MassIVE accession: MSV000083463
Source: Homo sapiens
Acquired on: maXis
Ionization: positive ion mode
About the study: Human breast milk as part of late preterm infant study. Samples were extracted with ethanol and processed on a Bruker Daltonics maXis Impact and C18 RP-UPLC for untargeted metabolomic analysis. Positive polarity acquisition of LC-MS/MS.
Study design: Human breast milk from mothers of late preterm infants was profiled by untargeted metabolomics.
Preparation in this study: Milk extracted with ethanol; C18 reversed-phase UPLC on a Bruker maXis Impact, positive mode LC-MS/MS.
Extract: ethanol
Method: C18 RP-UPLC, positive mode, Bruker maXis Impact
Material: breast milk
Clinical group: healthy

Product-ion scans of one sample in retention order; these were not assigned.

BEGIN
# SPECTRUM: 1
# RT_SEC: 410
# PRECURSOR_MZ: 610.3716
 ProductMz  abundance
---------------------
   109.064          6
   114.054          3
   128.071          3
   136.075         92
   137.078          7
   154.087         38
   155.088          3
   172.096         33
   173.101          4
   190.106          7
   216.042          8
   234.053         51
   235.056          7
   290.079         40
   291.085          4
   292.297          5
   310.311          3
   464.313          5
   538.329          7
   556.341        100
   557.343         39
   558.347          5
END

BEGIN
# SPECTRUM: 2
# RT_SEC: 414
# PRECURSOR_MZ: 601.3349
 ProductMz  abundance
---------------------
    98.983          4
   136.077          8
   154.086          5
   155.009         15
   172.101          3
   234.054          7
   261.037          4
   267.268          3
   335.078          4
   341.305        100
   342.310         29
   429.324          2
   544.339          7
   545.336          4
END

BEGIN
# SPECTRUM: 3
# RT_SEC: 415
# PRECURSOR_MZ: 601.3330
 ProductMz  abundance
---------------------
   136.078         11
   137.133          5
   155.011         11
   261.035          6
   267.268          6
   290.078          6
   301.139          4
   341.307        100
   342.309         31
   365.105          5
   429.325          5
   544.337          7
   545.339          7
END

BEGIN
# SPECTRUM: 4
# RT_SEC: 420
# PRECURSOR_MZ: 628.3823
 ProductMz  abundance
---------------------
   172.093          5
   234.051         20
   252.066          7
   341.305        100
   342.309         29
   343.311          4
   465.230          4
   505.232          9
   574.350          6
   592.268          6
   625.027          6
END

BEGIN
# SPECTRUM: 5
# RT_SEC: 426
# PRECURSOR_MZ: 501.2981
 ProductMz  abundance
---------------------
   120.965          4
   145.998          3
   176.992          4
   194.982          3
   195.005          8
   341.303         29
   342.308          6
   381.301          4
   443.248         10
   461.264        100
   462.269         15
   477.241          2
END

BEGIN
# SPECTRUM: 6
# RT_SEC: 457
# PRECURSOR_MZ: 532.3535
 ProductMz  abundance
---------------------
   319.113         11
   375.172        100
   376.180         18
   431.236         58
   432.238         11
END

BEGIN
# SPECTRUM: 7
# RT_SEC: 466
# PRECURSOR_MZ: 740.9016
 ProductMz  abundance
---------------------
    89.060         56
   133.087        100
   144.076         51
   145.067         24
   147.046         27
   177.115         25
   184.075         41
   207.103         40
END

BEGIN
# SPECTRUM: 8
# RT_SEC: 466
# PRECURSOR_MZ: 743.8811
 ProductMz  abundance
---------------------
    89.060          6
   133.084         10
   147.044          7
   166.089         11
   177.112          7
   184.074         22
   365.110          6
   605.548          9
   743.876        100
END

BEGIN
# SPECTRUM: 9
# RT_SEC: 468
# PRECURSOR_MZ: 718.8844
 ProductMz  abundance
---------------------
    89.061        100
   133.084         95
   163.079         62
   184.074         63
   365.112         40
END

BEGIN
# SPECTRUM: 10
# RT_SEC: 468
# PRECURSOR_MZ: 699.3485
 ProductMz  abundance
---------------------
    89.059          4
   133.086         10
   144.074          4
   163.082          3
   699.349        100
END

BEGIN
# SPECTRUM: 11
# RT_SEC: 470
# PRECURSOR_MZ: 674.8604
 ProductMz  abundance
---------------------
   119.053         33
   133.086        100
   145.061         22
   177.113         34
END

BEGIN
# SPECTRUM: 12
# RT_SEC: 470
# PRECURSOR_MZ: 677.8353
 ProductMz  abundance
---------------------
   166.093          5
   184.076          5
   350.265          4
   353.267          8
   677.838        100
END

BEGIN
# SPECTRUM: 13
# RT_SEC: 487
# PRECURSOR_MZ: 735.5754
 ProductMz  abundance
---------------------
   140.069          6
   184.074         75
   185.076          6
   375.222          4
   379.280        100
   380.286         22
   381.291          6
   735.572          4
END

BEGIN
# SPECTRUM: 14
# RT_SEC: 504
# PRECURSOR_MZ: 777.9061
 ProductMz  abundance
---------------------
    89.061         32
   119.050         23
   133.086         86
   144.077         35
   145.062         35
   146.982        100
   177.112         37
   184.073         83
   207.103         29
   221.135         19
   264.273         19
   577.519         25
   597.478         40
   598.544         27
   599.499         30
   721.474         41
   722.552         30
   723.491         35
END

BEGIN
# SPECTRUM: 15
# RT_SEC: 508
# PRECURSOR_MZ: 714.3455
 ProductMz  abundance
---------------------
    89.061          4
   133.087          6
   144.074          3
   147.047          7
   184.074          5
   207.109          3
   714.345        100
END

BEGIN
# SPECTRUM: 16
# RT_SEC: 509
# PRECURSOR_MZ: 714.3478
 ProductMz  abundance
---------------------
    89.060          4
   133.083          5
   163.079          6
   184.072          5
   371.226          5
   714.347        100
END

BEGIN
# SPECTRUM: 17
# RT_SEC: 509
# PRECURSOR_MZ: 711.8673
 ProductMz  abundance
---------------------
    89.058         42
    93.036         34
   133.084         46
   144.078         36
   177.112         39
   365.105         53
   365.302         47
   366.145         33
   366.308        100
   367.308         34
   371.226         79
   377.242         57
END

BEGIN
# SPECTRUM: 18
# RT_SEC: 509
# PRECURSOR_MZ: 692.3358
 ProductMz  abundance
---------------------
    89.058          2
   133.085          7
   144.074          3
   147.044          3
   163.080          2
   177.114          2
   184.073          3
   239.090          2
   365.306          2
   549.485          2
   692.334        100
END

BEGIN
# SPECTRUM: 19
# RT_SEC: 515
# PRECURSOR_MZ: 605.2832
 ProductMz  abundance
---------------------
   365.115         15
   602.899         17
   603.421         16
   605.284        100
END

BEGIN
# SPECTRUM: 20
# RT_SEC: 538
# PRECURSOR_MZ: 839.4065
 ProductMz  abundance
---------------------
   119.052          6
   133.085         13
   177.109          4
   184.075         11
   251.130          3
   651.529          3
   652.599          6
   653.546          8
   653.605          4
   654.553          4
   654.610          4
   655.563         12
   656.566          5
   723.493          3
   776.603          7
   777.597          6
   778.606          4
   779.607          4
   782.571          7
   836.656          5
   837.683          4
   839.410        100
END

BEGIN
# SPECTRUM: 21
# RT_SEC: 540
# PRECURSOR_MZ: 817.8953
 ProductMz  abundance
---------------------
   133.089          2
   147.045          2
   184.073        100
   185.077         12
   186.079          2
   815.695          3
   817.897         48
END

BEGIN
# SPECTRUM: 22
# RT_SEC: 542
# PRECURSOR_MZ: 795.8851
 ProductMz  abundance
---------------------
    89.060          8
   133.086         15
   184.074         70
   655.572          8
   656.580          8
   795.884        100
END

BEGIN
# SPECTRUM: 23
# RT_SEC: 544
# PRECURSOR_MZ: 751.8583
 ProductMz  abundance
---------------------
    89.059          4
   133.085          8
   144.076          2
   146.984          4
   163.077          2
   177.108          2
   178.118          2
   184.073         16
   185.074          2
   207.104          3
   551.496          3
   573.481          2
   697.482          2
   751.858        100
END

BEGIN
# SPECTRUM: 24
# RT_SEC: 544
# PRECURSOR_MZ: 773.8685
 ProductMz  abundance
---------------------
    89.058          5
   133.083          6
   184.073        100
   185.076         12
   365.105          8
   633.584         12
   634.584          6
   773.870         37
END

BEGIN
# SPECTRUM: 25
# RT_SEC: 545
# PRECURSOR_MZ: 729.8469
 ProductMz  abundance
---------------------
    89.059          2
   124.999          2
   133.088          3
   184.074        100
   185.076          4
   337.274          2
   339.289          4
   367.322          2
   729.844         89
END

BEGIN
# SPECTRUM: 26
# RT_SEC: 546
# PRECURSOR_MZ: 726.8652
 ProductMz  abundance
---------------------
    89.060         22
    95.085         12
   119.053         33
   133.087         24
   145.067         13
   147.051         18
   163.079         22
   177.114         16
   184.072        100
   207.105         16
   279.271         16
   337.277         19
   339.289         15
   361.273         30
   364.262         15
   367.319         18
   723.601         26
   724.536         15
   724.610         32
END

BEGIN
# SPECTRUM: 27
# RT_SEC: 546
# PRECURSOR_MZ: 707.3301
 ProductMz  abundance
---------------------
    75.026          1
    89.059          3
   119.050          1
   133.085          3
   147.044          3
   163.077          1
   184.073         14
   185.074          2
   207.102          1
   251.132          1
   313.277          1
   707.330        100
END

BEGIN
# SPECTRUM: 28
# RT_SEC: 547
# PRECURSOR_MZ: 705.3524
 ProductMz  abundance
---------------------
    89.060         10
   119.052          6
   133.086         16
   147.046         13
   163.079         10
   177.110          8
   184.029          6
   184.072        100
   185.079         12
   299.063          6
   365.104          8
END

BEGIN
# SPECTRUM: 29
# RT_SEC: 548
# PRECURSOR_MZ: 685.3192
 ProductMz  abundance
---------------------
    89.060          3
   119.052          2
   133.086          3
   147.048          1
   177.112          2
   184.074          3
   207.102          2
   685.316        100
END

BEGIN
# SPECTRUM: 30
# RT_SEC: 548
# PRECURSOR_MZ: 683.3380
 ProductMz  abundance
---------------------
    89.059         78
   177.113        100
END

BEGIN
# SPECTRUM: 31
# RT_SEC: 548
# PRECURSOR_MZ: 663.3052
 ProductMz  abundance
---------------------
    89.056          2
   119.054          2
   133.085          5
   147.050          2
   184.072          4
   207.105          3
   663.305        100
END

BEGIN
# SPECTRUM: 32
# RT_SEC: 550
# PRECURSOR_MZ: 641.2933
 ProductMz  abundance
---------------------
    89.060          5
   163.082          3
   641.289        100
END

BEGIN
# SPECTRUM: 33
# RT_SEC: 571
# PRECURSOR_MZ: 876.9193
 ProductMz  abundance
---------------------
    89.059          3
   133.084          6
   145.075          2
   147.049          2
   159.099          3
   166.090          2
   167.056          2
   251.135          2
   876.920        100
END

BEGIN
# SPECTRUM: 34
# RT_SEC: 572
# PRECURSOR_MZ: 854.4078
 ProductMz  abundance
---------------------
    89.061          6
   119.052          2
   133.086          5
   144.076          3
   145.067          2
   147.045          2
   149.038          2
   163.078          2
   166.090          5
   177.112          4
   191.077          2
   305.979          3
   617.518          2
   618.519          2
   852.424          3
   854.407        100
END

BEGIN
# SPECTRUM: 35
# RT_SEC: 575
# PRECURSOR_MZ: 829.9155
 ProductMz  abundance
---------------------
   133.086         50
   184.074        100
   746.971         33
END

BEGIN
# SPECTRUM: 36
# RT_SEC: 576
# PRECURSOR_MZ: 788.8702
 ProductMz  abundance
---------------------
    89.061          2
   119.050          2
   133.085          5
   144.076          2
   147.048          1
   163.080          2
   167.052          1
   177.113          2
   184.073         52
   185.077          3
   189.089          1
   207.105          1
   603.534          4
   604.542          2
   605.547          3
   606.578          1
   617.513          3
   618.510          2
   786.046          1
   786.524          1
   786.605          3
   788.867        100
END

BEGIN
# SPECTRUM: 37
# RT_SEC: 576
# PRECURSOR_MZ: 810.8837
 ProductMz  abundance
---------------------
    89.059          2
   133.086          5
   147.048          2
   167.056          2
   177.112          3
   184.074         42
   207.999          2
   810.879        100
END

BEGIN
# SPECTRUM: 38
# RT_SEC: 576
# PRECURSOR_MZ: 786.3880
 ProductMz  abundance
---------------------
    89.059          4
   125.002          4
   133.085          9
   147.045          4
   163.079          8
   184.074        100
   185.077          2
   207.104          4
   603.537          7
   604.543          4
   605.555          3
   617.510         14
   618.515          6
   643.529          3
END

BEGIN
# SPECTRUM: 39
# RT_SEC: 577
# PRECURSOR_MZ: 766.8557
 ProductMz  abundance
---------------------
    89.060          2
   119.051          3
   133.085          5
   144.075          1
   147.047          1
   163.079          1
   167.055          1
   177.112          1
   184.074          4
   185.074          1
   202.109          1
   207.103          2
   239.096          1
   251.122          2
   300.061          1
   627.538          1
   766.854        100
END

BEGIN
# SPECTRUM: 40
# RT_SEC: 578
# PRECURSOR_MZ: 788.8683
 ProductMz  abundance
---------------------
    89.060          2
   147.044          2
   184.074        100
   185.078          7
   603.532         14
   604.539          5
   605.550         14
   606.548          4
   617.507          9
   618.517          7
   619.518          3
   786.545          4
   786.600          7
   788.867         72
END

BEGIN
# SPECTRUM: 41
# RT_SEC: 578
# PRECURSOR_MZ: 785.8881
 ProductMz  abundance
---------------------
    86.098          3
   146.981          5
   184.073        100
   185.077          5
   337.270          3
   603.536         12
   605.549          5
   617.510         19
   618.518         13
END

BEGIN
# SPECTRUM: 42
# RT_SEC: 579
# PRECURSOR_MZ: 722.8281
 ProductMz  abundance
---------------------
    89.060          3
   119.051          1
   133.085          2
   147.048          2
   163.079          2
   251.132          1
   540.470          2
   579.531          1
   664.467          1
   722.827        100
END

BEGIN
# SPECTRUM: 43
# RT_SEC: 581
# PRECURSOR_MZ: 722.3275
 ProductMz  abundance
---------------------
    89.062          1
   119.053          1
   133.083          2
   579.529          3
   719.605          1
   722.326        100
END

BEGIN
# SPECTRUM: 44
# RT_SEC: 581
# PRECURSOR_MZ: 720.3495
 ProductMz  abundance
---------------------
   119.051         89
   147.047        100
   579.541         95
END

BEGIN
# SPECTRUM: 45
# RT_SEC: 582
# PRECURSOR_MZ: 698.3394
 ProductMz  abundance
---------------------
    89.061          8
   119.050         10
   124.999          9
   133.084          7
   184.075        100
   185.070          5
   207.104          5
   337.275         24
   338.281          7
   364.266          5
END

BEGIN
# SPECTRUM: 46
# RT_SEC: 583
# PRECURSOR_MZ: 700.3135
 ProductMz  abundance
---------------------
   184.074        100
   185.075          3
   337.275         18
   364.257          5
   700.313         76
END

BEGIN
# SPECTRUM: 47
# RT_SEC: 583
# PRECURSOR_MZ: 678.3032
 ProductMz  abundance
---------------------
   147.047          2
   184.074         19
   185.077          4
   617.517          2
   678.300        100
END

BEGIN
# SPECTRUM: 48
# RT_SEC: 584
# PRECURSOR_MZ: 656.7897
 ProductMz  abundance
---------------------
   656.287         93
   656.787        100
   657.286         76
END

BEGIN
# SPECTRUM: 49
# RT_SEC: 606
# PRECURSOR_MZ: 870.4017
 ProductMz  abundance
---------------------
   365.111          7
   868.415          7
   870.405        100
END

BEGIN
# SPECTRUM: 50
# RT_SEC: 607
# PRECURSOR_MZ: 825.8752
 ProductMz  abundance
---------------------
    89.058          1
   119.053          1
   133.087          3
   144.079          1
   147.048          1
   163.072          2
   207.108          1
   747.014          1
   825.877        100
END

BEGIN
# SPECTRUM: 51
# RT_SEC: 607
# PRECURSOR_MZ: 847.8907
 ProductMz  abundance
---------------------
   847.387         92
   847.887        100
   848.204          4
   848.388         81
END

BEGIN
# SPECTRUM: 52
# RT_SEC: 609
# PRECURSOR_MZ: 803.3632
 ProductMz  abundance
---------------------
   115.075          2
   119.055          2
   133.085          3
   145.067          1
   147.042          1
   207.105          3
   233.124          1
   803.362        100
END

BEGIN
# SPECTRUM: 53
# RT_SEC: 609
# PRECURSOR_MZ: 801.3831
 ProductMz  abundance
---------------------
    89.059        100
END

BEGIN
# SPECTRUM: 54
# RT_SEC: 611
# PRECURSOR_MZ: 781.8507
 ProductMz  abundance
---------------------
   119.051          2
   133.083          2
   163.078          2
   177.112          2
   184.077          3
   781.850        100
END

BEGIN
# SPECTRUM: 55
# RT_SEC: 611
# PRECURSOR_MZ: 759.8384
 ProductMz  abundance
---------------------
    89.058          2
   119.054          2
   133.085          2
   147.048          1
   163.082          1
   177.114          1
   184.076          1
   207.106          1
   239.098          1
   299.064          1
   759.837        100
END

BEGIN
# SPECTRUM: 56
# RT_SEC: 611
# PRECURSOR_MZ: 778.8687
 ProductMz  abundance
---------------------
   119.049         72
   133.087        100
END

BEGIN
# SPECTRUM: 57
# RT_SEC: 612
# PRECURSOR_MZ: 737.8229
 ProductMz  abundance
---------------------
    89.059          1
   119.052          2
   145.069          1
   147.047          2
   163.082          1
   184.076          2
   737.823        100
END

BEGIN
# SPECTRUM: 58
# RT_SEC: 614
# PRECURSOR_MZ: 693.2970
 ProductMz  abundance
---------------------
   190.902          2
   355.287          3
   521.381         10
   522.386         15
   523.386          2
   693.297        100
END

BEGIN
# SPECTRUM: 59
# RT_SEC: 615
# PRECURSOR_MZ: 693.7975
 ProductMz  abundance
---------------------
   522.380          7
   693.797        100
END

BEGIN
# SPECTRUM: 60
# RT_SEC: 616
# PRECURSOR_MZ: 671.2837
 ProductMz  abundance
---------------------
   670.949          6
   671.282        100
END

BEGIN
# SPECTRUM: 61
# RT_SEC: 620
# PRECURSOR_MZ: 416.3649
 ProductMz  abundance
---------------------
   122.071          7
   150.067         34
   151.075        100
   152.080         18
   177.093          5
   191.105         18
   416.363         31
END

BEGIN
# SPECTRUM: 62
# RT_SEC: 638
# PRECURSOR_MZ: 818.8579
 ProductMz  abundance
---------------------
   133.087          4
   163.081          3
   177.114          2
   207.104          2
   239.097          2
   818.860        100
END

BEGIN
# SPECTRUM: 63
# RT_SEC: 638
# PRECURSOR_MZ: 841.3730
 ProductMz  abundance
---------------------
   840.375         95
   840.873        100
   841.374         69
END
